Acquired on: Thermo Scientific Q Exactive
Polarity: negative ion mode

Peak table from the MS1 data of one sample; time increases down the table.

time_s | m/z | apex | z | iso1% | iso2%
537 | 132.982 | 4.4e4 | - | - | -
540 | 99.006 | 1.7e5 | - | - | -
540 | 123.989 | 7.6e4 | - | - | -
542 | 181.009 | 7.5e4 | - | - | -
544 | 235.072 | 1.4e5 | - | - | -
544 | 307.067 | 4.5e4 | - | - | -
546 | 285.085 | 3.7e5 | 1 | 14 | -
546 | 109.041 | 3.0e5 | 1 | 6 | -
546 | 225.064 | 1.9e5 | - | - | -
546 | 183.102 | 6.1e4 | - | - | -
546 | 211.882 | 4.3e4 | - | - | -
547 | 142.066 | 2.4e5 | - | - | -
547 | 299.070 | 1.8e5 | - | - | -
547 | 288.060 | 1.5e5 | - | - | -
547 | 117.929 | 1.0e5 | - | - | -
547 | 320.997 | 8.0e4 | - | - | -
547 | 398.123 | 7.9e4 | - | - | -
547 | 159.092 | 6.9e4 | - | - | -
547 | 99.009 | 5.8e4 | - | - | -
547 | 250.145 | 5.5e4 | - | - | -
547 | 489.109 | 5.3e4 | - | - | -
547 | 277.015 | 5.0e4 | - | - | -
547 | 130.066 | 5.0e4 | - | - | -
549 | 204.079 | 2.0e5 | - | - | -
549 | 429.154 | 1.9e5 | 1 | 35 | -
549 | 407.172 | 1.7e5 | 1 | 25 | -
549 | 319.000 | 1.4e5 | - | - | -
549 | 312.908 | 1.4e5 | - | - | -
549 | 487.112 | 1.4e5 | - | - | -
549 | 146.988 | 8.7e4 | - | - | -
549 | 241.056 | 7.3e4 | - | - | -
549 | 151.026 | 6.6e4 | - | - | -
549 | 185.082 | 6.2e4 | - | - | -
549 | 314.905 | 6.1e4 | - | - | -
549 | 412.125 | 5.2e4 | - | - | -
549 | 195.906 | 4.7e4 | - | - | -
550 | 390.143 | 4.6e5 | 1 | 24 | -
550 | 239.059 | 2.2e5 | - | - | -
550 | 227.201 | 1.2e5 | - | - | -
550 | 448.102 | 1.1e5 | - | - | -
550 | 348.139 | 9.4e4 | - | - | -
550 | 262.048 | 9.4e4 | - | - | -
550 | 577.204 | 7.6e4 | - | - | -
550 | 100.004 | 7.5e4 | - | - | -
550 | 236.064 | 6.3e4 | - | - | -
550 | 425.123 | 6.0e4 | - | - | -
550 | 157.050 | 5.8e4 | - | - | -
550 | 313.908 | 5.1e4 | - | - | -
550 | 376.958 | 5.0e4 | - | - | -
550 | 311.912 | 4.8e4 | - | - | -
550 | 329.922 | 4.7e4 | - | - | -
550 | 123.056 | 4.7e4 | - | - | -
550 | 378.955 | 4.6e4 | - | - | -
550 | 183.066 | 4.3e4 | - | - | -
551 | 119.050 | 4.1e5 | - | - | -
551 | 118.066 | 3.7e5 | - | - | -
551 | 200.048 | 3.2e5 | 1 | 12 | 39
551 | 232.069 | 3.0e5 | - | - | -
551 | 129.092 | 2.0e5 | - | - | -
551 | 249.049 | 1.9e5 | - | - | -
551 | 356.171 | 1.8e5 | - | - | -
551 | 115.920 | 1.4e5 | - | - | -
551 | 334.152 | 1.4e5 | - | - | -
551 | 330.919 | 1.2e5 | - | - | -
551 | 168.041 | 7.4e4 | - | - | -
551 | 258.921 | 6.3e4 | - | - | -
551 | 267.090 | 6.0e4 | - | - | -
551 | 450.085 | 5.6e4 | - | - | -
551 | 332.916 | 5.4e4 | - | - | -
551 | 532.176 | 5.2e4 | - | - | -
551 | 134.025 | 4.3e4 | - | - | -
551 | 327.181 | 4.2e4 | - | - | -
553 | 302.106 | 2.7e5 | - | - | -
553 | 158.061 | 1.1e5 | - | - | -
553 | 169.087 | 1.1e5 | - | - | -
553 | 221.154 | 1.0e5 | - | - | -
553 | 99.926 | 9.1e4 | - | - | -
553 | 409.091 | 8.0e4 | - | - | -
553 | 367.106 | 7.6e4 | - | - | -
553 | 427.118 | 6.9e4 | - | - | -
553 | 192.030 | 6.3e4 | - | - | -
553 | 137.035 | 6.2e4 | - | - | -
553 | 433.135 | 5.9e4 | - | - | -
553 | 447.086 | 5.6e4 | - | - | -
553 | 163.063 | 5.4e4 | - | - | -
553 | 273.972 | 5.4e4 | - | - | -
553 | 187.061 | 5.2e4 | - | - | -
553 | 172.142 | 4.7e4 | - | - | -
553 | 100.933 | 4.3e4 | - | - | -
554 | 204.064 | 3.0e5 | - | - | -
554 | 121.944 | 2.0e5 | - | - | -
554 | 72.009 | 1.8e5 | - | - | -
554 | 248.054 | 1.5e5 | - | - | -
554 | 340.033 | 1.4e5 | - | - | -
554 | 445.091 | 1.3e5 | - | - | -
554 | 233.154 | 9.4e4 | - | - | -
554 | 146.989 | 9.0e4 | - | - | -
554 | 338.037 | 8.6e4 | - | - | -
554 | 411.141 | 6.4e4 | - | - | -
554 | 538.193 | 6.0e4 | - | - | -
554 | 284.096 | 6.0e4 | - | - | -
554 | 342.029 | 5.8e4 | - | - | -
554 | 261.059 | 5.4e4 | - | - | -
554 | 160.935 | 5.1e4 | - | - | -
554 | 153.868 | 5.0e4 | - | - | -
554 | 252.941 | 4.6e4 | - | - | -
554 | 327.086 | 4.5e4 | - | - | -
556 | 322.061 | 2.3e5 | 1 | 15 | -
556 | 146.061 | 1.5e5 | - | - | -
556 | 307.112 | 1.5e5 | - | - | -
556 | 185.154 | 9.9e4 | - | - | -
556 | 280.050 | 9.0e4 | - | - | -
556 | 306.083 | 9.0e4 | - | - | -
556 | 155.071 | 8.2e4 | - | - | -
556 | 391.125 | 7.2e4 | - | - | -
556 | 385.108 | 6.7e4 | - | - | -
556 | 159.066 | 5.1e4 | - | - | -
556 | 171.066 | 5.0e4 | - | - | -
556 | 283.023 | 4.8e4 | - | - | -
556 | 220.147 | 4.6e4 | - | - | -
556 | 279.989 | 4.3e4 | - | - | -
557 | 214.833 | 1.2e5 | - | - | -
557 | 158.939 | 1.1e5 | - | - | -
557 | 215.837 | 8.7e4 | - | - | -
557 | 262.022 | 8.0e4 | - | - | -
557 | 189.042 | 6.7e4 | - | - | -
557 | 140.964 | 6.2e4 | - | - | -
557 | 378.214 | 4.6e4 | - | - | -
557 | 188.905 | 4.6e4 | - | - | -
557 | 304.033 | 4.6e4 | - | - | -
557 | 205.867 | 4.5e4 | - | - | -
558 | 92.928 | 4.4e5 | - | - | -
558 | 218.006 | 1.1e5 | - | - | -
558 | 216.051 | 9.0e4 | - | - | -
558 | 123.946 | 5.3e4 | - | - | -
558 | 164.111 | 5.0e4 | - | - | -
558 | 256.006 | 4.8e4 | - | - | -
558 | 403.074 | 4.4e4 | - | - | -
560 | 148.040 | 1.6e5 | - | - | -
560 | 216.087 | 7.2e4 | - | - | -
560 | 210.041 | 7.1e4 | - | - | -
560 | 238.040 | 6.0e4 | - | - | -
560 | 209.949 | 5.8e4 | - | - | -
560 | 78.919 | 4.8e4 | - | - | -
560 | 199.097 | 4.3e4 | - | - | -
561 | 189.070 | 4.2e5 | 1 | 7 | -
561 | 218.002 | 1.3e5 | - | - | -
561 | 286.067 | 1.2e5 | - | - | -
561 | 207.077 | 8.2e4 | - | - | -
561 | 141.070 | 7.8e4 | - | - | -
561 | 166.014 | 6.4e4 | - | - | -
561 | 193.911 | 5.6e4 | - | - | -
561 | 111.045 | 4.4e4 | - | - | -
563 | 88.040 | 3.3e5 | - | - | -
563 | 124.984 | 2.9e5 | - | - | -
563 | 221.104 | 7.9e4 | - | - | -
563 | 229.009 | 7.2e4 | - | - | -
564 | 267.094 | 2.4e5 | - | - | -
564 | 201.124 | 1.6e5 | - | - | -
564 | 204.099 | 8.3e4 | - | - | -
564 | 190.051 | 7.4e4 | - | - | -
565 | 444.203 | 6.1e4 | - | - | -
565 | 240.075 | 5.7e4 | - | - | -
565 | 336.018 | 5.5e4 | - | - | -
567 | 300.106 | 3.8e5 | 1 | 12 | -
567 | 445.200 | 2.6e5 | 1 | 21 | -
567 | 318.028 | 2.2e5 | - | - | -
567 | 459.196 | 1.4e5 | - | - | -
567 | 244.099 | 1.3e5 | - | - | -
567 | 346.016 | 1.2e5 | - | - | -
567 | 240.085 | 1.0e5 | - | - | -
567 | 364.124 | 1.0e5 | - | - | -
567 | 334.021 | 1.0e5 | - | - | -
567 | 140.963 | 7.8e4 | - | - | -
567 | 405.164 | 7.5e4 | - | - | -
567 | 298.044 | 7.1e4 | - | - | -
567 | 221.111 | 6.8e4 | - | - | -
567 | 165.143 | 6.7e4 | - | - | -
567 | 328.078 | 5.7e4 | - | - | -
567 | 436.922 | 5.4e4 | - | - | -
567 | 512.286 | 5.3e4 | - | - | -
567 | 282.096 | 5.1e4 | - | - | -
567 | 344.025 | 5.0e4 | - | - | -
567 | 416.198 | 4.8e4 | - | - | -
567 | 392.068 | 4.4e4 | - | - | -
568 | 71.013 | 8.3e4 | - | - | -
570 | 155.027 | 8.2e4 | - | - | -
570 | 127.001 | 8.1e4 | - | - | -
570 | 322.088 | 4.5e4 | - | - | -
571 | 119.947 | 4.0e5 | - | - | -
571 | 181.073 | 3.7e5 | - | - | -
571 | 138.019 | 3.4e5 | - | - | -
571 | 218.006 | 1.3e5 | 1 | 21 | -
571 | 123.989 | 5.9e4 | - | - | -
571 | 141.071 | 5.7e4 | - | - | -
573 | 260.083 | 1.5e5 | - | - | -
573 | 143.991 | 4.4e4 | - | - | -
574 | 233.064 | 1.5e5 | - | - | -
574 | 327.181 | 5.0e4 | - | - | -
574 | 234.975 | 4.8e4 | - | - | -
575 | 242.151 | 8.7e4 | - | - | -
575 | 165.055 | 6.1e4 | - | - | -
575 | 94.972 | 4.6e4 | - | - | -
577 | 130.070 | 2.9e5 | - | - | -
577 | 157.087 | 1.1e5 | - | - | -
577 | 110.036 | 5.8e4 | - | - | -
577 | 124.004 | 5.4e4 | - | - | -
578 | 76.970 | 2.7e5 | - | - | -
578 | 130.108 | 2.0e5 | - | - | -
578 | 132.045 | 8.9e4 | - | - | -
578 | 99.045 | 6.4e4 | - | - | -
580 | 194.046 | 4.6e5 | - | - | -
580 | 317.148 | 2.6e5 | - | - | -
580 | 242.078 | 2.3e5 | - | - | -
580 | 190.042 | 1.7e5 | - | - | -
580 | 409.148 | 1.7e5 | - | - | -
580 | 221.154 | 1.3e5 | - | - | -
580 | 191.034 | 1.1e5 | - | - | -
580 | 213.186 | 1.0e5 | - | - | -
580 | 235.061 | 8.9e4 | - | - | -
580 | 382.117 | 7.9e4 | - | - | -
580 | 414.246 | 7.2e4 | - | - | -
580 | 415.068 | 6.2e4 | - | - | -
581 | 131.043 | 3.2e5 | - | - | -
581 | 283.264 | 3.0e5 | 1 | 23 | -
581 | 212.835 | 2.9e5 | - | - | -
581 | 219.101 | 2.9e5 | 1 | 11 | -
581 | 306.049 | 2.0e5 | - | - | -
581 | 169.833 | 2.0e5 | - | - | -
581 | 343.172 | 1.9e5 | - | - | -
581 | 113.061 | 1.9e5 | - | - | -
581 | 321.081 | 1.9e5 | - | - | -
581 | 377.122 | 1.7e5 | - | - | -
581 | 430.223 | 1.6e5 | - | - | -
581 | 445.199 | 1.4e5 | - | - | -
581 | 379.118 | 1.4e5 | - | - | -
581 | 371.180 | 1.2e5 | - | - | -
581 | 388.184 | 1.0e5 | - | - | -
581 | 295.166 | 9.3e4 | - | - | -
581 | 281.249 | 9.0e4 | - | - | -
581 | 117.056 | 8.1e4 | - | - | -
581 | 308.045 | 7.6e4 | - | - | -
581 | 448.196 | 6.8e4 | - | - | -
581 | 171.831 | 5.6e4 | - | - | -
582 | 73.029 | 4.0e5 | - | - | -
582 | 359.150 | 3.4e5 | - | - | -
582 | 236.105 | 1.7e5 | - | - | -
582 | 317.139 | 1.7e5 | - | - | -
582 | 214.070 | 1.6e5 | - | - | -
582 | 228.064 | 1.4e5 | - | - | -
582 | 323.156 | 1.3e5 | - | - | -
582 | 85.029 | 1.2e5 | - | - | -
582 | 77.015 | 1.2e5 | - | - | -
582 | 149.024 | 1.0e5 | - | - | -
582 | 136.991 | 8.7e4 | - | - | -
582 | 162.056 | 8.6e4 | - | - | -
582 | 226.013 | 7.8e4 | - | - | -
582 | 285.157 | 7.4e4 | - | - | -
582 | 358.065 | 6.3e4 | - | - | -
582 | 335.105 | 6.2e4 | - | - | -
582 | 352.213 | 6.1e4 | - | - | -
584 | 299.138 | 1.6e5 | - | - | -
584 | 167.836 | 1.5e5 | - | - | -
584 | 149.944 | 1.4e5 | - | - | -
584 | 227.078 | 1.1e5 | - | - | -
584 | 365.167 | 1.1e5 | - | - | -
584 | 216.830 | 1.0e5 | - | - | -
584 | 436.240 | 8.0e4 | - | - | -
584 | 512.226 | 7.7e4 | - | - | -
584 | 157.872 | 6.1e4 | - | - | -
584 | 269.125 | 6.1e4 | - | - | -
584 | 309.170 | 6.1e4 | - | - | -
584 | 181.014 | 5.7e4 | - | - | -
585 | 170.080 | 3.0e5 | - | - | -
585 | 223.798 | 2.1e5 | - | - | -
585 | 214.833 | 1.8e5 | - | - | -
585 | 225.795 | 1.2e5 | - | - | -
585 | 356.171 | 8.6e4 | - | - | -
585 | 96.977 | 8.3e4 | - | - | -
585 | 175.001 | 8.1e4 | - | - | -
585 | 132.097 | 7.4e4 | - | - | -
585 | 166.064 | 6.4e4 | - | - | -
585 | 228.038 | 5.5e4 | - | - | -
585 | 180.926 | 4.7e4 | - | - | -
587 | 221.800 | 2.2e5 | - | - | -
587 | 173.004 | 1.6e5 | - | - | -
587 | 252.083 | 1.3e5 | - | - | -
587 | 256.236 | 1.1e5 | - | - | -
587 | 289.080 | 8.7e4 | - | - | -
587 | 122.024 | 8.2e4 | - | - | -
587 | 227.075 | 8.2e4 | - | - | -
587 | 264.032 | 7.7e4 | - | - | -
587 | 163.040 | 7.5e4 | - | - | -
587 | 74.962 | 7.0e4 | - | - | -
587 | 360.153 | 5.6e4 | - | - | -
587 | 227.005 | 4.8e4 | - | - | -
587 | 269.248 | 4.4e4 | - | - | -
588 | 76.970 | 2.1e5 | - | - | -
588 | 147.031 | 9.9e4 | - | - | -
588 | 121.014 | 9.7e4 | - | - | -
588 | 267.090 | 8.0e4 | - | - | -
588 | 222.021 | 6.8e4 | - | - | -
588 | 189.953 | 6.1e4 | - | - | -
588 | 124.984 | 5.1e4 | - | - | -
588 | 145.098 | 4.5e4 | - | - | -
588 | 399.142 | 4.2e4 | - | - | -
589 | 221.093 | 3.1e5 | 1 | 12 | -
589 | 130.072 | 2.6e5 | - | - | -
589 | 77.015 | 1.6e5 | - | - | -
589 | 241.217 | 4.7e4 | - | - | -
589 | 130.116 | 4.6e4 | - | - | -
594 | 170.082 | 4.7e4 | - | - | -
594 | 243.062 | 4.7e4 | - | - | -
594 | 246.981 | 4.5e4 | - | - | -
596 | 139.015 | 1.0e5 | - | - | -
596 | 158.939 | 8.5e4 | - | - | -
596 | 123.989 | 7.6e4 | - | - | -
598 | 137.024 | 8.8e4 | - | - | -
598 | 213.015 | 5.6e4 | - | - | -
599 | 112.985 | 1.4e5 | - | - | -
599 | 231.018 | 1.4e5 | - | - | -
599 | 140.963 | 1.0e5 | - | - | -
599 | 176.981 | 7.4e4 | - | - | -
599 | 139.087 | 6.5e4 | - | - | -
601 | 240.996 | 4.8e4 | - | - | -
602 | 193.911 | 4.7e4 | - | - | -
602 | 250.981 | 4.6e4 | - | - | -
602 | 152.996 | 4.6e4 | - | - | -
604 | 135.971 | 2.9e5 | - | - | -
604 | 192.958 | 1.4e5 | - | - | -
604 | 90.971 | 1.3e5 | - | - | -
604 | 299.006 | 1.1e5 | - | - | -
604 | 85.999 | 9.8e4 | - | - | -
604 | 190.026 | 9.0e4 | - | - | -
604 | 256.995 | 8.7e4 | - | - | -
604 | 232.979 | 8.3e4 | - | - | -
604 | 189.042 | 7.6e4 | - | - | -
604 | 162.019 | 5.2e4 | - | - | -
604 | 190.121 | 4.9e4 | - | - | -
604 | 176.983 | 4.6e4 | - | - | -
605 | 116.972 | 2.6e5 | - | - | -
605 | 95.025 | 2.6e5 | - | - | -
605 | 154.947 | 2.3e5 | - | - | -
605 | 196.994 | 2.0e5 | - | - | -
605 | 124.984 | 1.1e5 | - | - | -
605 | 200.023 | 1.1e5 | - | - | -
605 | 130.051 | 8.3e4 | - | - | -
605 | 165.022 | 7.0e4 | - | - | -
605 | 122.025 | 6.9e4 | - | - | -
605 | 190.051 | 6.8e4 | - | - | -
605 | 124.052 | 6.5e4 | - | - | -
605 | 221.030 | 5.7e4 | - | - | -
605 | 236.992 | 5.5e4 | - | - | -
605 | 145.040 | 4.9e4 | - | - | -
605 | 123.020 | 4.4e4 | - | - | -
606 | 224.165 | 4.1e5 | - | - | -
606 | 235.072 | 1.8e5 | 1 | 16 | -
606 | 123.048 | 1.7e5 | - | - | -
606 | 196.025 | 1.6e5 | - | - | -
606 | 132.982 | 1.2e5 | - | - | -
606 | 235.953 | 1.1e5 | - | - | -
606 | 223.020 | 9.7e4 | - | - | -
606 | 216.901 | 5.8e4 | - | - | -
606 | 96.009 | 5.6e4 | - | - | -
606 | 167.071 | 5.4e4 | - | - | -
606 | 164.035 | 5.3e4 | - | - | -
608 | 117.019 | 3.0e5 | - | - | -
608 | 219.077 | 1.4e5 | - | - | -
608 | 87.020 | 1.2e5 | - | - | -
608 | 161.035 | 7.7e4 | - | - | -
608 | 84.009 | 6.1e4 | - | - | -
608 | 149.969 | 4.2e4 | - | - | -
609 | 74.024 | 1.5e5 | - | - | -
609 | 174.056 | 8.3e4 | - | - | -
609 | 166.051 | 7.5e4 | - | - | -
609 | 354.102 | 6.3e4 | - | - | -
609 | 127.040 | 5.1e4 | - | - | -
609 | 278.000 | 4.8e4 | - | - | -
609 | 183.004 | 4.4e4 | - | - | -
611 | 215.065 | 2.5e5 | - | - | -
611 | 130.108 | 2.4e5 | - | - | -
611 | 77.015 | 2.0e5 | - | - | -
611 | 236.105 | 1.4e5 | - | - | -
611 | 120.016 | 1.3e5 | - | - | -
611 | 226.120 | 1.2e5 | - | - | -
611 | 144.066 | 7.8e4 | - | - | -
611 | 180.041 | 6.5e4 | - | - | -
611 | 173.957 | 5.9e4 | - | - | -
611 | 123.946 | 5.5e4 | - | - | -
611 | 180.037 | 5.3e4 | - | - | -
611 | 168.030 | 4.6e4 | - | - | -
611 | 309.171 | 4.4e4 | - | - | -
612 | 359.150 | 4.3e5 | - | - | -
612 | 285.157 | 4.3e5 | - | - | -
612 | 131.043 | 4.0e5 | - | - | -
612 | 188.046 | 3.5e5 | - | - | -
612 | 343.172 | 3.2e5 | 1 | 8 | 15
612 | 130.066 | 2.5e5 | - | - | -
612 | 286.088 | 2.2e5 | - | - | -
612 | 269.122 | 2.0e5 | 1 | 30 | -
